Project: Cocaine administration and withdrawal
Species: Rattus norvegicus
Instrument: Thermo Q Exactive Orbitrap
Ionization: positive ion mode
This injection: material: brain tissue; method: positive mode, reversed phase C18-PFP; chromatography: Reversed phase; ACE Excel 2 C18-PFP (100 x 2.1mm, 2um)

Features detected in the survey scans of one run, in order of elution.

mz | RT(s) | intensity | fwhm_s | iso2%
93.1 | 44 | 1.1e7 | 7 | 1
124.9 | 44 | 1.4e6 | 5 | 19
185.0 | 44 | 1.1e6 | 3 | -
111.0 | 44 | 1.0e6 | 9 | -
110.3 | 44 | 8.3e5 | 12 | -
203.2 | 44 | 7.5e5 | 2 | -
360.0 | 44 | 1.6e5 | 4 | -
684.8 | 44 | 1.3e5 | 2 | 25
324.9 | 44 | 1.3e5 | 3 | -
116.1 | 45 | 2.2e7 | 2 | -
336.9 | 45 | 3.4e5 | 2 | -
207.8 | 45 | 2.5e5 | 3 | -
162.2 | 45 | 2.2e5 | 3 | -
230.9 | 45 | 4.6e5 | 2 | -
163.1 | 48 | 2.0e5 | 4 | -
352.9 | 48 | 1.8e5 | 2 | -
198.1 | 48 | 1.8e5 | 3 | -
301.9 | 48 | 1.6e5 | 4 | -
272.0 | 48 | 4.9e5 | 2 | 3
508.8 | 48 | 2.9e5 | 2 | 6
758.6 | 49 | 2.8e5 | 2 | 12
175.2 | 50 | 2.4e6 | 2 | 1
486.8 | 50 | 3.9e5 | 2 | 5
602.8 | 50 | 1.8e5 | 3 | 10
522.0 | 50 | 6.2e5 | 3 | 6
504.7 | 50 | 4.3e5 | 2 | -
203.1 | 50 | 1.3e5 | 2 | -
168.1 | 50 | 1.3e5 | 2 | -
255.1 | 51 | 1.9e6 | 2 | 2
295.1 | 52 | 2.2e5 | 2 | 9
150.1 | 53 | 1.4e6 | 2 | -
666.8 | 53 | 1.1e6 | 2 | 9
666.1 | 53 | 2.2e5 | 2 | -
683.3 | 53 | 1.3e5 | 3 | -
129.2 | 53 | 1.2e5 | 2 | -
683.9 | 54 | 7.4e5 | 2 | 8
684.9 | 54 | 1.7e5 | 3 | 11
278.1 | 55 | 7.4e5 | 3 | 4
160.2 | 55 | 3.9e5 | 2 | 8
136.2 | 56 | 1.5e5 | 2 | -
666.8 | 57 | 9.2e5 | 2 | 8
683.9 | 57 | 5.8e5 | 2 | 8
174.1 | 57 | 2.6e5 | 2 | -
154.1 | 57 | 1.4e5 | 2 | -
666.1 | 57 | 1.4e5 | 2 | -
784.0 | 58 | 4.6e5 | 3 | 10
118.1 | 59 | 2.0e7 | 2 | 1
234.9 | 59 | 5.8e5 | 2 | 3
209.9 | 59 | 1.9e5 | 3 | -
244.0 | 59 | 5.0e5 | 2 | 5
146.1 | 60 | 1.0e6 | 2 | -
130.1 | 62 | 4.4e5 | 2 | -
90.5 | 62 | 1.5e5 | 4 | -
189.1 | 63 | 3.8e5 | 2 | -
113.1 | 63 | 2.4e5 | 2 | -
828.1 | 63 | 2.3e5 | 4 | -
828.8 | 63 | 1.4e6 | 4 | 8
846.0 | 63 | 5.8e5 | 5 | 13
256.1 | 65 | 1.7e5 | 2 | -
204.2 | 65 | 2.5e5 | 2 | -
170.1 | 66 | 8.3e6 | 2 | 1
998.0 | 66 | 3.8e5 | 2 | 9
338.8 | 66 | 1.4e5 | 2 | -
130.1 | 66 | 4.8e5 | 2 | -
169.1 | 67 | 1.4e6 | 2 | -
336.9 | 67 | 6.5e5 | 2 | -
504.4 | 67 | 4.5e5 | 2 | 4
185.1 | 67 | 1.9e5 | 2 | -
124.1 | 67 | 1.8e6 | 1 | -
672.3 | 67 | 4.4e5 | 2 | -
153.1 | 68 | 2.5e7 | 2 | 4
488.6 | 68 | 2.0e5 | 2 | -
656.4 | 68 | 1.3e5 | 3 | -
304.8 | 68 | 2.2e5 | 2 | 9
150.1 | 69 | 2.4e6 | 2 | -
198.1 | 69 | 1.2e6 | 2 | 3
102.2 | 69 | 2.5e5 | 28 | -
990.9 | 69 | 3.2e5 | 2 | -
280.1 | 69 | 2.6e6 | 2 | 10
137.1 | 69 | 1.7e6 | 2 | -
123.1 | 69 | 2.9e5 | 2 | -
230.1 | 69 | 2.5e5 | 1 | -
149.0 | 69 | 1.5e5 | 2 | -
114.2 | 70 | 9.0e5 | 2 | -
166.1 | 70 | 2.4e5 | 5 | -
105.0 | 71 | 5.0e5 | 4 | -
88.2 | 71 | 1.4e5 | 4 | -
286.4 | 73 | 1.3e5 | 2 | -
666.5 | 74 | 1.3e5 | 3 | -
316.2 | 74 | 2.9e5 | 2 | -
747.5 | 74 | 2.7e5 | 3 | -
657.9 | 74 | 2.4e5 | 2 | -
258.1 | 74 | 1.4e5 | 2 | -
738.9 | 75 | 4.1e5 | 3 | 11
346.1 | 75 | 1.5e5 | 2 | -
756.2 | 75 | 1.4e5 | 3 | 17
900.7 | 75 | 1.6e5 | 2 | -
837.3 | 75 | 1.6e5 | 2 | 15
820.0 | 76 | 3.3e5 | 3 | -
829.2 | 76 | 2.1e5 | 2 | -
